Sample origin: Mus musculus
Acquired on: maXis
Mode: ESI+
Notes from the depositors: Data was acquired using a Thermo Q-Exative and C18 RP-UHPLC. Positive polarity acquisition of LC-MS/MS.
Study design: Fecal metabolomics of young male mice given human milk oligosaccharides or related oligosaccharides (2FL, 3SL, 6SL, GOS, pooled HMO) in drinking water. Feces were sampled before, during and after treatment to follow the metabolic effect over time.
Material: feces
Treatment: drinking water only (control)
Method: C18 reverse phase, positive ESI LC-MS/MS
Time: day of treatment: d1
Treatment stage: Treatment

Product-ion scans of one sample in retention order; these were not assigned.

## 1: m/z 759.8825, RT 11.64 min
759.8844 (100) 467.3335 (5) 233.1875 (4) 117.0939 (4) 409.2907 (3) 583.4168 (3) 460.8259 (3) 740.5482 (3) 433.2982 (3) 344.2380 (3) 431.2970 (3) 447.3136 (3) 402.7746 (2) 604.4525 (2) 740.1961 (2) 518.8615 (2) 460.3162 (2) 737.5319 (2)

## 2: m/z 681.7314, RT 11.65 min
681.7344 (100) 577.3954 (22) 410.7716 (15) 343.2393 (13) 497.3329 (13) 390.7588 (12) 122.0660 (11) 460.3132 (11) 352.7364 (11) 115.0810 (11) 518.6804 (11) 646.4683 (11) 202.1185 (10) 392.9232 (10) 435.2707 (10) 447.2976 (10) 223.1523 (10) 475.3459 (10)

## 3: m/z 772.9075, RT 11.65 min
725.8568 (100) 725.5264 (91) 726.1967 (67) 726.5228 (37) 438.3072 (18) 117.0953 (13) 459.3098 (13) 482.3493 (13) 425.2980 (13) 583.9174 (13) 409.2848 (13) 767.5438 (13) 511.3640 (12) 197.1218 (12) 453.3143 (12) 727.1844 (12) 576.4013 (12) 569.4182 (11)

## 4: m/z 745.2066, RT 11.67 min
745.2096 (100) 725.5215 (36) 725.8607 (28) 726.1996 (21) 726.5349 (10) 438.3048 (8) 740.8712 (7) 117.0959 (7) 380.2589 (7) 177.1302 (7) 726.7576 (6) 496.8657 (6) 438.8188 (6) 312.2043 (6) 313.7131 (6) 409.3752 (5) 574.9303 (5) 741.5347 (5)

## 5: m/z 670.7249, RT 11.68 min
670.7230 (100) 668.4456 (37) 446.3049 (33) 475.3202 (32) 359.2371 (31) 410.2888 (25) 667.4357 (24) 367.0448 (23) 417.2928 (23) 163.0059 (22) 511.8592 (22) 230.9951 (21) 470.3268 (20) 302.1941 (20) 667.4979 (19) 103.0864 (19) 381.2547 (19) 546.0488 (19)

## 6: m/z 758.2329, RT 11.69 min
117.0972 (100) 518.8677 (88) 380.2600 (70) 460.3218 (68) 467.3282 (59) 431.2945 (51) 505.3584 (48) 438.8064 (47) 403.2795 (44) 438.2992 (44) 374.2477 (42) 635.4471 (41) 518.3624 (41) 409.7898 (41) 547.8887 (40) 726.1981 (40) 489.8351 (39) 679.4910 (38)

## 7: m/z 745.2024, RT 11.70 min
745.2051 (100) 725.8536 (10) 725.5223 (10) 726.1904 (5) 467.8307 (4) 380.2570 (4) 554.8889 (4) 726.5292 (4) 438.3054 (4) 331.2168 (3) 554.3897 (3) 409.2859 (3) 496.3383 (3) 389.2590 (3) 371.2496 (3) 186.1317 (2) 447.3031 (2) 575.9080 (2)

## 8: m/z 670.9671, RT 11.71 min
670.9682 (100) 667.4534 (34) 668.4355 (25) 158.9711 (22) 163.0050 (21) 301.2215 (20) 366.3148 (20) 570.3892 (20) 621.9486 (19) 397.2711 (17) 494.3572 (17) 366.2462 (17) 467.3194 (16) 665.4601 (16) 667.9667 (16) 247.0563 (15) 467.8224 (15) 549.8511 (15)

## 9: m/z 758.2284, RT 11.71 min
489.3372 (100) 380.2545 (84) 518.8589 (82) 679.4805 (77) 431.2911 (75) 375.2441 (74) 549.3840 (73) 438.3026 (66) 737.5243 (65) 402.2715 (61) 496.3367 (61) 606.4687 (59) 548.3883 (55) 447.3069 (51) 467.3190 (48) 117.0955 (46) 433.2919 (46) 554.9078 (42)

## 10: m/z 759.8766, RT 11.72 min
759.8763 (100) 518.3616 (4) 460.3191 (3) 373.7490 (3) 117.0953 (3) 373.2404 (3) 402.2782 (3) 489.3374 (2) 157.1094 (2) 409.2717 (2) 583.4090 (2) 460.8079 (2) 447.3000 (2) 497.3481 (2) 430.2946 (2) 438.2914 (2) 437.2885 (2) 575.8940 (2)

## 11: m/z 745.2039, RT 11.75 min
745.2042 (100) 438.3047 (4) 117.0958 (3) 725.8595 (3) 496.8440 (3) 447.3090 (3) 496.3458 (3) 389.2629 (3) 525.3641 (2) 725.5162 (2) 729.5149 (2) 737.5255 (2) 157.1072 (2) 622.4426 (2) 233.1826 (2) 186.1306 (2) 467.8245 (2) 525.8782 (2)

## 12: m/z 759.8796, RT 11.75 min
759.8801 (100) 409.2792 (4) 402.2715 (4) 117.0943 (4) 447.3054 (3) 496.8550 (3) 757.9141 (3) 496.3587 (3) 431.2932 (3) 547.3853 (3) 737.5266 (3) 438.3063 (3) 554.8851 (3) 373.2491 (3) 431.7975 (3) 518.3559 (2) 179.1227 (2) 208.1470 (2)

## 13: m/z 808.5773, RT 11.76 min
808.5778 (100) 760.2122 (33) 759.8802 (33) 759.5388 (25) 760.8704 (21) 760.5438 (13) 744.8685 (12) 745.5344 (11) 447.3142 (9) 781.5920 (9) 718.1256 (8) 157.1299 (8) 670.9538 (8) 582.4100 (8) 305.8869 (8) 795.5591 (8) 198.9810 (8) 632.4488 (8)

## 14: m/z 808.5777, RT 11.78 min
808.5746 (100) 759.5359 (31) 759.8730 (31) 760.2123 (21) 760.0115 (11) 760.5438 (11) 453.3933 (10) 504.8395 (9) 650.1794 (8) 438.8112 (8) 453.3156 (8) 351.2307 (8) 208.1476 (8) 504.3347 (7) 87.0464 (7) 467.8697 (7) 718.1521 (7) 634.9408 (7)

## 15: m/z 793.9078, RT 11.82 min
793.9064 (100) 745.5392 (71) 745.2041 (62) 744.8751 (54) 746.2136 (37) 745.8699 (26) 482.3441 (13) 746.5531 (13) 186.1281 (12) 745.1307 (12) 511.3495 (11) 744.9625 (11) 774.1804 (10) 703.7311 (10) 179.1272 (10) 438.2995 (10) 777.0262 (10) 782.5387 (10)

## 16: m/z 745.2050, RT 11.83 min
745.2051 (100) 438.3059 (6) 447.3102 (3) 409.2821 (3) 467.3259 (3) 175.1384 (3) 496.3497 (3) 679.4846 (3) 467.8261 (2) 583.4166 (2) 737.5298 (2) 525.3702 (2) 380.2550 (2) 554.3911 (2) 554.8940 (2) 389.2635 (2) 496.8491 (1) 738.5198 (1)

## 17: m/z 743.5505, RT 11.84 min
496.3467 (100) 467.3279 (98) 438.3037 (93) 409.2846 (91) 680.4903 (63) 621.4452 (62) 438.8036 (60) 525.8723 (60) 117.0952 (59) 186.1319 (59) 467.8273 (56) 554.3920 (55) 563.3942 (55) 554.8904 (54) 738.5317 (50) 313.2100 (50) 228.8233 (48) 525.3726 (47)

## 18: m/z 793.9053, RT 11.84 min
793.9017 (100) 745.5424 (39) 745.2145 (38) 744.8728 (29) 745.8813 (16) 746.2096 (9) 599.4269 (9) 746.5526 (9) 554.8933 (8) 623.4540 (8) 569.3900 (8) 447.3009 (7) 429.8134 (7) 366.2369 (6) 380.2766 (6) 186.1336 (6) 487.8554 (6) 525.8762 (6)

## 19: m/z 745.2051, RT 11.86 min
745.2057 (100) 438.3012 (3) 409.2807 (3) 496.3485 (3) 737.5303 (3) 438.8075 (3) 467.3251 (2) 679.4757 (2) 505.3494 (2) 525.8715 (2) 233.1867 (2) 554.3862 (2) 380.2586 (2) 447.3109 (2) 621.4410 (2) 186.1302 (2) 380.7683 (1) 117.0950 (1)

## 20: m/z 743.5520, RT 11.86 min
380.2596 (100) 409.2834 (60) 389.2639 (59) 737.5256 (52) 467.8285 (48) 525.3702 (48) 467.3271 (46) 438.3000 (45) 554.3910 (45) 342.2299 (44) 505.3552 (43) 496.3468 (40) 583.4088 (40) 215.1489 (38) 496.8459 (38) 525.8774 (36) 409.7827 (36) 447.3058 (35)

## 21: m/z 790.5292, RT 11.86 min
745.2027 (100) 745.5363 (73) 744.8692 (58) 745.8778 (41) 746.2131 (17) 409.2922 (13) 525.3630 (13) 656.4559 (12) 760.2104 (11) 438.3018 (10) 745.8047 (8) 467.3240 (8) 787.8021 (8) 425.2755 (7) 759.5449 (7) 737.5413 (7) 621.4491 (7) 118.0964 (7)

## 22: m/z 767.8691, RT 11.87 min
745.2032 (100) 745.5373 (71) 744.8720 (50) 745.8752 (43) 764.5521 (16) 765.5410 (15) 746.7589 (11) 739.9308 (11) 743.9114 (10) 586.3949 (10) 745.9652 (10) 746.2109 (9) 400.1856 (9) 431.2804 (9) 745.1168 (9) 366.2393 (9) 729.8192 (9) 744.7122 (9)

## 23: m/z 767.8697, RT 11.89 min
745.2054 (100) 745.5372 (75) 744.8723 (69) 745.8706 (36) 728.6237 (10) 745.3052 (9) 766.0779 (9) 746.2106 (9) 764.8285 (9) 597.3700 (9) 745.7195 (8) 754.4946 (8) 707.5182 (8) 518.8691 (7) 525.3604 (7) 746.0007 (7) 749.9609 (7) 763.5370 (7)

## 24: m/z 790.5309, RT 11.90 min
745.2068 (100) 744.8721 (83) 745.5401 (42) 746.2188 (23) 745.8793 (22) 424.8050 (13) 429.2911 (13) 331.2206 (11) 482.3297 (11) 735.6005 (11) 744.7952 (11) 453.8164 (10) 569.3990 (9) 744.9663 (9) 747.2530 (9) 431.2912 (9) 788.5405 (8) 627.4559 (8)

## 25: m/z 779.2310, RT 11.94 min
779.2256 (100) 760.2029 (16) 351.2456 (13) 431.8028 (13) 554.3990 (13) 431.2922 (12) 467.3365 (11) 101.1013 (11) 744.1872 (10) 381.2857 (9) 373.7407 (9) 244.1725 (8) 759.9041 (8) 496.8769 (8) 777.4531 (8) 422.2925 (8) 775.8519 (8) 547.8774 (8)

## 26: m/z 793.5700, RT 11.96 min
793.5659 (100) 745.1976 (54) 745.5372 (19) 744.8671 (15) 745.8795 (12) 746.2103 (7) 460.3142 (5) 409.2858 (5) 563.3909 (5) 233.1794 (5) 438.2961 (4) 402.2667 (4) 482.3494 (4) 511.3607 (4) 714.5007 (4) 286.8836 (4) 179.1210 (4) 221.0085 (4)

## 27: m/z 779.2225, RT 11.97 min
779.2258 (100) 431.2963 (17) 759.5536 (12) 725.5053 (10) 489.3318 (9) 313.2075 (9) 777.5315 (8) 433.2905 (8) 177.1258 (7) 389.2657 (7) 468.8282 (7) 605.4285 (7) 556.3956 (7) 460.3128 (7) 777.0558 (7) 677.1406 (6) 380.2714 (6) 467.8304 (6)

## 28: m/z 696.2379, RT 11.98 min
696.2380 (100) 659.9778 (23) 255.0690 (22) 633.0975 (21) 417.2893 (21) 540.3884 (21) 411.2796 (20) 533.6968 (19) 353.2301 (19) 186.1380 (17) 512.8519 (17) 89.0609 (17) 90.9793 (17) 664.9666 (17) 367.7499 (17) 583.8728 (17) 584.9109 (17) 692.7332 (17)

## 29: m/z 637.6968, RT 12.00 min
637.7046 (100) 525.3565 (25) 158.9699 (23) 623.4149 (22) 388.2674 (19) 119.0461 (18) 365.1767 (18) 417.2881 (18) 439.7847 (18) 386.0222 (18) 166.1031 (16) 255.0750 (16) 336.2079 (16) 569.2413 (16) 90.9772 (15) 224.0835 (14) 337.2184 (14) 437.2082 (14)

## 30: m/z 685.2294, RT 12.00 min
685.2302 (100) 534.3621 (29) 90.9791 (27) 231.1436 (26) 410.2801 (26) 381.7570 (26) 649.2093 (26) 163.9984 (25) 497.8447 (24) 671.4921 (24) 213.0222 (24) 336.2094 (23) 522.6852 (23) 546.3911 (23) 604.9111 (23) 159.0490 (22) 681.7351 (22) 413.2326 (22)

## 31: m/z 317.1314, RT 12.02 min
317.1326 (100) 135.9339 (19) 133.9320 (14) 251.8754 (13) 303.2043 (13) 98.9691 (12) 151.9472 (11) 191.1537 (11) 79.0569 (11) 122.9781 (10) 231.1528 (10) 271.1777 (10) 108.0547 (10) 136.0648 (10) 94.9041 (9) 221.1502 (9) 87.0462 (9) 148.9892 (9)

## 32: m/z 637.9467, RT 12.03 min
637.9500 (100) 555.3829 (26) 175.0758 (21) 358.2355 (21) 634.9742 (21) 458.2987 (19) 198.9860 (19) 604.7451 (19) 619.7477 (19) 193.0125 (18) 191.0713 (17) 431.2895 (17) 489.3343 (17) 209.0227 (17) 435.9704 (17) 460.3054 (17) 379.2639 (17) 405.2544 (17)

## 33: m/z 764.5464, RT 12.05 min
764.5471 (100) 737.5485 (8) 745.8615 (8) 117.0921 (8) 745.5254 (8) 447.3055 (7) 679.4780 (7) 409.2843 (6) 621.4297 (6) 554.3766 (6) 745.2087 (6) 273.1940 (6) 438.2962 (5) 467.8189 (5) 612.4315 (5) 467.3236 (5) 583.9022 (5) 744.8618 (4)

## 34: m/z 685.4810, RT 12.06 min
685.4784 (100) 343.2376 (19) 446.2970 (15) 489.3172 (15) 460.9782 (14) 158.9659 (13) 683.3948 (12) 525.3749 (12) 663.1354 (11) 108.0895 (11) 393.9239 (11) 380.7525 (11) 235.0371 (10) 221.0117 (10) 374.2504 (10) 648.6914 (10) 90.9827 (9) 323.1949 (9)

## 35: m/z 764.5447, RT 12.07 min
764.5457 (100) 438.3004 (10) 380.7521 (6) 409.2818 (6) 255.0643 (5) 554.3850 (5) 744.8655 (4) 505.3511 (4) 389.2759 (4) 745.1974 (4) 158.9699 (3) 438.8005 (3) 117.0929 (3) 730.0060 (3) 447.3075 (3) 737.5190 (3) 467.3185 (3) 525.8683 (3)

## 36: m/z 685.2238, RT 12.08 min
685.2278 (100) 90.9825 (19) 439.8036 (14) 489.6793 (14) 648.7001 (13) 173.1051 (13) 461.5664 (12) 650.9377 (12) 351.7391 (11) 395.2696 (11) 488.8438 (11) 421.2837 (11) 467.3073 (11) 281.1364 (11) 359.1711 (11) 367.2331 (11) 402.7629 (11) 574.9355 (11)

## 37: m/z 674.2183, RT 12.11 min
674.2167 (100) 415.9414 (28) 381.2427 (22) 361.2221 (19) 447.3095 (19) 475.3370 (16) 670.9456 (15) 321.2021 (15) 267.0693 (15) 301.2212 (14) 429.9436 (14) 410.2886 (14) 490.3252 (14) 647.7913 (14) 327.2331 (14) 351.2258 (14) 439.7768 (13) 628.4627 (13)

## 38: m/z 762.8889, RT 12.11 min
438.2972 (100) 496.8430 (83) 525.3614 (72) 467.3195 (72) 409.2754 (72) 525.8585 (61) 467.8285 (56) 447.3044 (56) 583.4107 (55) 175.1453 (53) 737.5206 (50) 438.7975 (49) 583.9054 (49) 621.4333 (48) 759.8600 (48) 679.4713 (47) 400.7649 (47) 756.4987 (47)

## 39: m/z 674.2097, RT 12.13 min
674.2080 (100) 417.7670 (16) 670.7060 (15) 427.1571 (15) 584.3928 (15) 671.6897 (14) 301.2177 (14) 426.2819 (14) 565.4278 (13) 451.3108 (12) 366.7209 (12) 482.3191 (12) 421.2443 (12) 592.4030 (12) 468.3360 (11) 343.8883 (11) 475.3271 (11) 504.8541 (11)

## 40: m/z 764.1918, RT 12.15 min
764.1918 (100) 467.3104 (6) 409.2662 (5) 380.2423 (4) 496.3264 (4) 409.7720 (4) 438.2875 (3) 255.1651 (3) 389.2480 (3) 563.3759 (2) 525.3595 (2) 554.3760 (2) 561.3552 (2) 583.8964 (2) 621.4250 (2) 117.0927 (2) 737.5031 (2) 244.1663 (2)

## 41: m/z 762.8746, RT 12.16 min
438.2880 (100) 563.3711 (89) 467.3107 (87) 554.3702 (81) 583.3895 (74) 409.2705 (63) 313.2014 (62) 409.7607 (59) 679.4534 (58) 351.2229 (56) 247.8268 (55) 496.3308 (55) 737.5036 (49) 622.4199 (47) 438.7874 (46) 117.0920 (44) 186.1258 (44) 379.2383 (44)

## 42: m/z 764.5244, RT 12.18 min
764.5257 (100) 438.2807 (3) 467.3105 (3) 563.3746 (2) 409.2664 (2) 380.2503 (2) 679.4558 (2) 737.4943 (2) 525.3530 (2) 331.2085 (2) 467.8078 (2) 732.9918 (2) 117.0905 (2) 409.7675 (2) 468.8106 (2) 670.4610 (2) 157.1197 (2) 351.7262 (1)

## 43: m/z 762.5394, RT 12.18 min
467.3077 (100) 737.5020 (98) 447.2899 (94) 438.2891 (94) 496.3350 (76) 351.2245 (64) 467.8056 (61) 409.2655 (54) 409.7669 (52) 554.3691 (47) 371.2420 (45) 505.3325 (43) 524.3486 (41) 175.1295 (41) 563.3743 (41) 525.3422 (38) 400.2606 (36) 438.7862 (36)

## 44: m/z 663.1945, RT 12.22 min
663.1890 (100) 221.0000 (43) 511.8305 (42) 352.2433 (41) 659.2705 (35) 389.2512 (34) 643.4413 (33) 415.7648 (31) 97.0627 (29) 499.7682 (29) 424.7877 (28) 585.3857 (28) 505.1959 (28) 186.1261 (27) 230.1516 (27) 438.8408 (27) 632.4453 (27) 431.2901 (26)

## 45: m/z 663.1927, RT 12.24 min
663.1937 (100) 540.3440 (15) 467.8086 (13) 633.8557 (13) 366.2441 (12) 380.2478 (11) 648.6962 (11) 151.0844 (11) 347.2725 (11) 477.9726 (10) 373.7349 (10) 489.3321 (10) 516.8393 (10) 661.2728 (10) 335.2059 (9) 518.3635 (9) 569.3790 (9) 307.1702 (9)

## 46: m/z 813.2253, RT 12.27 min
764.5243 (100) 813.2181 (87) 764.8623 (55) 764.1901 (32) 765.5316 (25) 681.1428 (20) 763.7975 (20) 764.2523 (19) 177.1197 (19) 468.3173 (18) 673.9601 (18) 158.9585 (18) 201.1360 (17) 380.7470 (17) 409.1600 (17) 521.6823 (17) 569.3748 (17) 765.8627 (17)

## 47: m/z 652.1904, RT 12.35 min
652.1911 (100) 315.1921 (22) 468.7869 (18) 518.8470 (15) 327.2256 (14) 316.2151 (14) 540.8582 (14) 455.2885 (14) 643.4173 (14) 487.6620 (14) 253.0359 (13) 380.7358 (13) 638.0833 (13) 435.2883 (13) 598.8981 (13) 416.3455 (13) 337.3392 (13) 373.2632 (13)

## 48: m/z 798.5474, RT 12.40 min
798.5530 (100) 402.2495 (21) 607.4116 (19) 460.3242 (17) 526.8584 (15) 438.7807 (14) 243.1573 (14) 518.8403 (13) 237.1592 (13) 438.2819 (13) 459.7917 (13) 547.8695 (13) 740.1512 (13) 373.2422 (13) 380.2473 (13) 793.5027 (12) 203.0948 (12) 351.2201 (12)

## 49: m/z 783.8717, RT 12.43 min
783.8690 (100) 467.3042 (15) 438.7935 (12) 743.5031 (12) 117.0910 (11) 780.7811 (11) 381.3220 (11) 690.9695 (11) 764.1827 (11) 228.8091 (10) 622.4132 (10) 186.1237 (10) 493.9867 (10) 322.2035 (9) 773.6862 (9) 177.1174 (9) 497.3258 (9) 743.7362 (9)

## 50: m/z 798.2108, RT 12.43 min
798.2095 (100) 380.2370 (19) 461.3021 (18) 726.4245 (17) 282.1865 (16) 758.7309 (16) 605.3958 (15) 325.1362 (15) 489.3199 (15) 438.7961 (14) 408.7507 (14) 757.9863 (14) 186.1239 (13) 373.7474 (13) 431.7950 (13) 221.0055 (13) 402.3254 (13) 424.9568 (13)

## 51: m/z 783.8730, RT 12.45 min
783.8724 (100) 554.3680 (14) 380.2397 (10) 764.5295 (7) 467.3029 (7) 563.3865 (7) 583.3931 (7) 764.1846 (7) 743.7419 (6) 553.4416 (6) 233.1761 (6) 215.1478 (6) 342.2168 (6) 545.3619 (6) 389.2413 (5) 495.3266 (5) 437.2818 (5) 612.8930 (5)

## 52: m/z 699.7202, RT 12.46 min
699.7277 (100) 697.2075 (22) 158.9648 (14) 329.2379 (14) 662.9374 (14) 432.2704 (13) 244.1599 (13) 201.1252 (13) 411.9322 (13) 598.8885 (13) 680.4648 (13) 634.5250 (12) 205.1428 (12) 461.3365 (12) 504.3277 (12) 363.9547 (11) 377.9098 (11) 518.8177 (11)

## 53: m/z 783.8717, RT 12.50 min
783.8716 (100) 438.2897 (7) 496.8423 (7) 380.2544 (7) 496.3278 (6) 467.3189 (6) 389.2589 (5) 447.2874 (5) 438.7870 (5) 641.4214 (5) 273.1725 (5) 553.3609 (4) 684.4570 (4) 583.3989 (4) 380.7408 (4) 409.7652 (4) 97.0667 (4) 313.2010 (4)

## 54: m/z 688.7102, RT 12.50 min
688.7059 (100) 518.3478 (58) 562.3632 (57) 641.9248 (55) 555.3663 (44) 351.2257 (34) 649.4383 (34) 429.1627 (34) 330.1951 (33) 474.3035 (33) 281.1815 (33) 391.9179 (33) 578.3897 (33) 421.2594 (33) 554.3621 (33) 617.8230 (33) 321.2045 (32) 359.2245 (32)

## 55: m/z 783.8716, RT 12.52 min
783.8701 (100) 496.3248 (6) 447.2923 (4) 409.2621 (4) 737.5022 (4) 438.2900 (4) 466.2930 (3) 117.0903 (3) 467.8136 (3) 525.3435 (3) 380.2507 (3) 438.7903 (3) 764.2037 (3) 157.1216 (3) 584.3931 (3) 525.8481 (3) 679.4491 (3) 764.5187 (3)

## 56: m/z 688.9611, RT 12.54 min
688.9601 (100) 686.4498 (26) 343.2209 (23) 450.9588 (19) 315.1940 (19) 391.9178 (19) 98.9876 (18) 627.9192 (18) 635.3885 (18) 301.8524 (18) 305.1529 (18) 279.0024 (18) 174.1033 (17) 330.6973 (17) 489.3118 (17) 548.8432 (17) 687.1534 (17) 377.8972 (17)

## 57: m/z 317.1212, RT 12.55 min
317.1199 (100) 315.1878 (28) 135.9258 (27) 133.9295 (25) 315.1341 (21) 92.0487 (18) 233.8521 (14) 102.9689 (13) 269.1854 (13) 251.0128 (12) 269.8769 (12) 151.9446 (12) 176.9664 (12) 207.1061 (12) 315.2435 (12) 132.9639 (12) 143.0868 (12) 185.1026 (12)

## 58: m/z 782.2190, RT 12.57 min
438.7879 (100) 525.8527 (82) 255.1567 (76) 380.7433 (75) 380.2479 (72) 175.1333 (71) 467.3052 (69) 409.2671 (67) 447.2919 (65) 389.2556 (58) 583.8940 (57) 727.9783 (53) 747.2645 (53) 780.5201 (52) 747.2179 (51) 699.7440 (50) 291.2222 (48) 379.2331 (47)

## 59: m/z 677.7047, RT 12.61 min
677.7029 (100) 511.3547 (20) 101.0595 (17) 473.1586 (17) 445.2992 (16) 431.9392 (15) 410.2831 (15) 416.2799 (15) 205.1283 (14) 392.2489 (14) 81.0696 (14) 345.2238 (14) 370.9890 (14) 644.1838 (13) 674.2811 (13) 496.3264 (13) 533.3484 (13) 576.3734 (13)

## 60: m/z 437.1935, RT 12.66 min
437.1916 (100) 435.3239 (23) 435.2676 (16) 325.2231 (16) 189.0480 (15) 143.0702 (15) 207.0204 (14) 253.0865 (14) 162.9968 (13) 323.1228 (13) 255.0765 (13) 269.0356 (13) 350.2657 (12) 392.1349 (12) 184.9945 (11) 301.1384 (11) 252.0061 (11) 233.0018 (11)

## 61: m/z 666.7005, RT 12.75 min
666.6934 (100) 496.3224 (40) 158.9627 (40) 388.7412 (38) 662.4587 (38) 397.2654 (36) 468.3138 (35) 210.7989 (34) 408.2605 (32) 649.9238 (31) 221.0043 (31) 525.3391 (30) 627.9305 (29) 351.2170 (29) 533.3539 (28) 554.3444 (28) 417.2589 (27) 197.1165 (27)

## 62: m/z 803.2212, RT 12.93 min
803.2211 (100) 380.2440 (13) 362.9204 (12) 583.3745 (12) 695.3302 (12) 377.0990 (10) 446.2992 (10) 351.7262 (10) 525.3500 (9) 612.9034 (9) 466.2903 (9) 774.1638 (9) 467.3298 (9) 222.0076 (8) 438.7793 (8) 146.9126 (8) 313.1934 (8) 409.2606 (8)

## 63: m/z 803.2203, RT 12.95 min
803.2223 (100) 545.8673 (24) 409.2556 (17) 380.2549 (15) 583.3760 (15) 117.1068 (15) 409.7644 (14) 438.2711 (14) 496.3334 (14) 609.4078 (14) 487.3326 (13) 351.2114 (12) 525.8456 (12) 438.8831 (12) 554.8729 (12) 115.0762 (11) 584.9010 (11) 750.9690 (11)

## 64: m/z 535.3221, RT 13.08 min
535.3207 (100) 301.2139 (18) 113.0209 (17) 315.1972 (16) 155.0403 (14) 401.2286 (13) 153.0516 (13) 304.1778 (13) 268.8166 (13) 433.1331 (13) 461.3736 (12) 232.0646 (12) 405.0284 (12) 193.0041 (11) 327.0883 (11) 352.7994 (11) 450.2159 (11) 373.1127 (11)

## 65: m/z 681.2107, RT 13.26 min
681.2057 (100) 111.0120 (30) 347.1516 (30) 371.8900 (28) 603.4512 (28) 373.2268 (27) 419.2640 (27) 658.4615 (27) 446.1311 (26) 584.3975 (25) 445.2665 (24) 547.1185 (24) 439.9675 (23) 555.3686 (23) 432.2706 (23) 467.3058 (23) 469.9850 (23) 677.9680 (23)

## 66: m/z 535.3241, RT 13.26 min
535.3246 (100) 533.3233 (12) 225.0540 (11) 329.2106 (11) 139.0356 (11) 170.0281 (11) 195.8905 (11) 376.1229 (11) 271.0876 (11) 301.2070 (11) 329.2466 (11) 429.1804 (11) 185.9912 (10) 247.0231 (10) 397.0757 (10) 399.2892 (10) 533.2393 (10) 162.9945 (10)

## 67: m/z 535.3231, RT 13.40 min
535.3253 (100) 99.1243 (11) 252.0880 (11) 371.2149 (11) 533.2933 (11) 195.1757 (10) 328.2368 (9) 223.0925 (9) 228.9683 (9) 237.1132 (9) 298.9173 (9) 206.9946 (9) 533.2153 (9) 278.9064 (9) 393.2023 (8) 152.0133 (8) 286.9549 (8) 425.1490 (8)

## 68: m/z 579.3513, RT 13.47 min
579.3499 (100) 90.9765 (20) 327.2281 (19) 374.2306 (12) 161.0260 (11) 326.2142 (11) 155.0236 (11) 191.0490 (10) 241.0050 (10) 196.9242 (9) 427.2512 (9) 329.2756 (9) 443.1968 (9) 70.9583 (9) 315.1748 (9) 369.3069 (9) 533.3368 (9) 229.0771 (8)

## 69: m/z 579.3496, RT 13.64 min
579.3512 (100) 373.2299 (22) 327.2248 (22) 577.3835 (12) 168.9846 (12) 158.9611 (11) 576.3407 (10) 184.8970 (10) 327.2613 (10) 288.9960 (10) 319.2268 (10) 487.0516 (10) 135.0026 (9) 303.0834 (9) 327.0779 (9) 458.0579 (9) 540.1876 (9) 207.0688 (9)

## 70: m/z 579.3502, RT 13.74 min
579.3474 (100) 374.2468 (14) 443.1412 (11) 343.2173 (9) 255.0514 (9) 172.1156 (9) 158.9636 (9) 199.0524 (9) 184.8860 (8) 327.2291 (8) 225.0117 (8) 411.1733 (8) 513.1903 (8) 107.9685 (8) 494.2601 (8) 510.3750 (8) 576.3838 (8) 271.0346 (7)

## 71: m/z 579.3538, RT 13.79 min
579.3499 (100) 327.2289 (21) 375.2487 (11) 255.0500 (11) 315.1438 (11) 535.2525 (11) 345.2007 (11) 576.3381 (10) 490.5871 (10) 357.2924 (10) 233.1329 (10) 241.0577 (10) 374.2019 (10) 577.4650 (10) 204.0655 (9) 241.9691 (9) 445.2712 (9) 377.1727 (9)

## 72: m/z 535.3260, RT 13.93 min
535.3262 (100) 532.3675 (20) 366.9725 (17) 287.1171 (16) 125.0266 (15) 146.0246 (15) 162.9972 (15) 198.0668 (15) 221.0045 (15) 333.8982 (15) 533.3538 (15) 118.9709 (13) 196.0742 (13) 277.8854 (13) 489.3129 (13) 425.8101 (13) 129.9872 (12) 301.2037 (12)
